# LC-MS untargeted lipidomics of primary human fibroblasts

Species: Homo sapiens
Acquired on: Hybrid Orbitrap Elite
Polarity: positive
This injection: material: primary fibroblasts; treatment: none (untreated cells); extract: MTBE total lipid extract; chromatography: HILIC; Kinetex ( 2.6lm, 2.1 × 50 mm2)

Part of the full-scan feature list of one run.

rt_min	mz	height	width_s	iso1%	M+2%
1.01	283.098	9.5e3	11	-	-
1.01	307.238	8.5e3	11	-	-
1.01	241.195	7.5e3	7	-	-
1.01	832.241	7.5e3	15	-	-
1.01	233.190	7.4e3	12	-	-
1.01	299.233	7.4e3	6	-	-
1.01	285.254	6.3e3	7	-	-
1.01	675.528	5.8e3	8	-	-
1.02	252.217	1.8e4	6	-	-
1.02	274.217	1.7e4	18	-	-
1.02	270.207	1.5e4	15	-	-
1.02	496.399	1.3e4	5	-	-
1.02	402.296	1.1e4	9	-	-
1.02	374.290	1.1e4	11	-	-
1.02	221.154	1.1e4	18	-	-
1.02	415.389	9.9e3	12	-	-
1.02	289.180	9.5e3	10	-	-
1.02	347.291	9.3e3	7	-	-
1.02	219.138	9.2e3	9	-	-
1.02	284.961	8.0e3	14	-	-
1.02	464.373	6.4e3	4	-	-
1.02	309.206	5.4e3	8	-	-
1.03	486.379	1.8e4	6	-	-
1.03	403.353	1.7e4	22	-	-
1.03	265.201	1.5e4	9	-	-
1.03	371.310	1.4e4	10	-	-
1.03	258.218	1.1e4	7	-	-
1.03	366.225	1.1e4	11	-	-
1.03	250.217	1.1e4	12	-	-
1.03	389.337	1.0e4	15	-	-
1.03	331.296	9.9e3	13	-	-
1.03	413.374	9.6e3	11	-	-
1.03	233.154	5.9e3	7	-	-
1.03	352.248	5.9e3	7	-	-
1.03	277.201	4.9e3	5	-	-
1.05	468.368	1.9e4	6	-	-
1.05	286.238	1.4e4	9	-	-
1.05	305.244	1.3e4	7	-	-
1.05	257.190	1.2e4	7	-	-
1.05	282.207	1.1e4	11	-	-
1.05	230.187	1.1e4	7	-	-
1.05	422.384	1.0e4	6	-	-
1.05	356.299	9.6e3	12	-	-
1.05	301.249	7.9e3	7	-	-
1.05	213.149	7.3e3	7	-	-
1.05	429.368	6.7e3	10	-	-
1.05	304.191	6.4e3	7	-	-
1.06	399.322	1.4e4	8	-	-
1.06	436.399	1.2e4	5	-	-
1.06	413.338	1.1e4	16	-	-
1.06	429.332	1.0e4	7	-	-
1.06	258.206	1.0e4	9	-	-
1.06	286.201	9.9e3	8	-	-
1.06	363.293	9.8e3	7	-	-
1.06	287.233	9.3e3	6	-	-
1.06	391.342	8.7e3	4	-	-
1.06	419.348	8.6e3	7	-	-
1.06	272.222	8.6e3	5	-	-
1.06	311.269	7.7e3	6	-	-
1.06	401.301	7.5e3	6	-	-
1.06	611.580	6.7e3	8	-	-
1.06	537.165	6.5e3	7	-	-
1.07	259.202	1.6e4	4	-	-
1.07	299.258	1.2e4	7	-	-
1.07	391.317	1.2e4	9	-	-
1.07	776.687	1.2e4	3	-	-
1.07	366.321	8.6e3	3	-	-
1.07	396.314	8.4e3	22	-	-
1.07	664.457	6.7e3	7	-	-
1.07	272.197	6.6e3	3	-	-
1.07	238.217	6.2e3	6	-	-
1.07	656.565	5.3e3	5	-	-
1.09	435.394	1.9e4	5	-	-
1.09	438.342	1.3e4	5	-	-
1.09	498.379	1.1e4	16	-	-
1.09	291.228	1.1e4	6	-	-
1.09	251.192	7.6e3	3	-	-
1.09	482.404	5.0e3	5	-	-
1.10	269.205	1.6e4	10	-	-
1.10	280.248	1.3e4	4	-	-
1.10	319.259	1.2e4	11	-	-
1.10	277.212	1.0e4	8	-	-
1.10	734.641	9.2e3	5	-	-
1.10	309.239	9.1e3	6	-	-
1.10	311.129	8.6e3	4	-	-
1.10	431.348	7.9e3	20	-	-
1.10	400.351	7.3e3	11	-	-
1.12	403.389	1.8e4	7	-	-
1.12	215.125	1.5e4	6	-	-
1.12	253.253	1.3e4	6	-	-
1.12	681.578	9.1e3	5	-	-
1.12	746.641	7.7e3	3	-	-
1.12	300.281	7.6e3	4	-	-
1.12	629.547	7.4e3	8	-	-
1.12	696.626	6.6e3	8	-	-
1.12	256.155	5.1e3	6	-	-
1.13	654.578	1.7e4	8	49	-
1.13	340.212	1.4e4	16	-	-
1.13	417.369	1.4e4	26	-	-
1.13	652.563	1.0e4	7	-	-
1.14	388.317	1.4e4	6	-	-
1.14	681.553	1.4e4	9	40	-
1.14	685.536	1.4e4	12	-	-
1.14	375.358	1.4e4	7	-	-
1.14	696.589	1.1e4	12	-	-
1.14	656.594	9.4e3	5	-	-
1.14	665.558	8.7e3	11	-	-
1.14	711.599	8.2e3	4	-	-
1.14	606.492	6.8e3	8	-	-
1.14	403.317	5.6e3	10	-	-
1.14	726.636	5.5e3	6	-	-
1.16	352.246	1.4e4	12	-	-
1.16	201.142	1.4e4	12	-	-
1.16	417.332	1.3e4	16	-	-
1.16	669.589	1.3e4	4	-	-
1.16	537.462	9.8e3	7	-	-
1.16	649.515	8.4e3	8	-	-
1.16	710.604	8.2e3	7	-	-
1.16	633.518	6.7e3	4	-	-
1.16	565.457	6.6e3	5	-	-
1.16	631.502	6.6e3	5	-	-
1.16	603.473	6.4e3	12	-	-
1.17	712.620	1.9e4	7	58	-
1.17	668.557	1.8e4	8	36	-
1.17	338.269	1.5e4	15	-	-
1.17	645.481	1.4e4	10	-	-
1.17	275.233	1.3e4	5	-	-
1.17	551.441	1.3e4	10	-	-
1.17	507.415	1.2e4	13	-	-
1.17	289.249	1.0e4	10	-	-
1.17	582.520	1.0e4	3	-	-
1.17	567.484	9.7e3	6	-	-
1.17	623.572	8.6e3	9	-	-
1.17	373.270	7.4e3	10	-	-
1.17	512.394	7.0e3	13	-	-
1.17	751.562	6.0e3	11	-	-
1.18	568.505	1.7e4	6	-	-
1.18	491.420	1.4e4	7	-	-
1.18	493.400	1.4e4	13	-	-
1.18	411.322	1.2e4	14	-	-
1.18	553.457	1.1e4	9	-	-
1.18	619.468	1.0e4	30	-	-
1.18	748.620	9.9e3	5	-	-
1.18	684.589	9.7e3	9	-	-
1.18	792.682	9.4e3	6	-	-
1.18	663.493	8.9e3	23	-	-
1.18	555.473	8.4e3	5	-	-
1.18	303.264	7.2e3	7	-	-
1.18	643.516	6.5e3	6	-	-
1.18	666.542	6.1e3	16	-	-
1.20	539.453	1.5e4	6	-	-
1.20	589.494	1.1e4	11	-	-
1.20	599.499	1.0e4	7	-	-
1.20	310.311	1.0e4	32	-	-
1.20	597.484	9.1e3	11	-	-
1.20	251.000	7.8e3	6	-	-
1.20	230.139	7.5e3	5	-	-
1.20	535.410	6.7e3	5	-	-
1.20	685.556	6.7e3	5	-	-
1.20	238.141	6.2e3	4	-	-
1.21	541.457	1.5e4	8	-	-
1.21	261.217	1.1e4	8	-	-
1.21	582.484	1.1e4	10	-	-
1.21	635.463	1.1e4	12	-	-
1.21	254.196	9.6e3	6	-	-
1.21	289.274	8.1e3	8	-	-
1.21	521.395	8.1e3	11	-	-
1.21	778.667	7.2e3	7	-	-
1.21	694.573	6.7e3	7	-	-
1.21	551.405	6.1e3	8	-	-
1.23	554.489	1.9e4	8	53	-
1.23	554.453	1.4e4	14	44	-
1.23	479.384	1.2e4	8	-	-
1.23	665.510	8.4e3	11	-	-
1.23	671.557	8.0e3	7	-	-
1.23	465.405	6.8e3	6	-	-
1.23	521.431	6.6e3	7	-	-
1.24	736.666	1.6e4	5	-	-
1.24	684.553	1.4e4	8	-	-
1.24	371.206	1.1e4	7	-	-
1.24	712.584	8.5e3	15	-	-
1.24	697.548	7.2e3	8	-	-
1.24	538.538	6.3e3	11	-	-
1.24	581.453	5.9e3	4	-	-
1.25	317.113	1.7e4	4	-	-
1.25	514.429	1.6e4	8	-	-
1.25	496.382	1.6e4	8	-	-
1.25	463.389	1.5e4	6	-	-
1.25	465.368	1.4e4	18	-	-
1.25	511.421	1.3e4	7	-	-
1.25	326.254	1.3e4	8	-	-
1.25	511.447	1.2e4	8	-	-
1.25	568.468	1.2e4	10	-	-
1.25	686.568	1.2e4	21	-	-
1.25	451.389	1.1e4	9	-	-
1.25	489.366	1.0e4	6	-	-
1.25	570.484	9.8e3	17	-	-
1.25	315.098	8.6e3	3	-	-
1.25	441.369	8.5e3	7	-	-
1.25	726.600	8.3e3	10	-	-
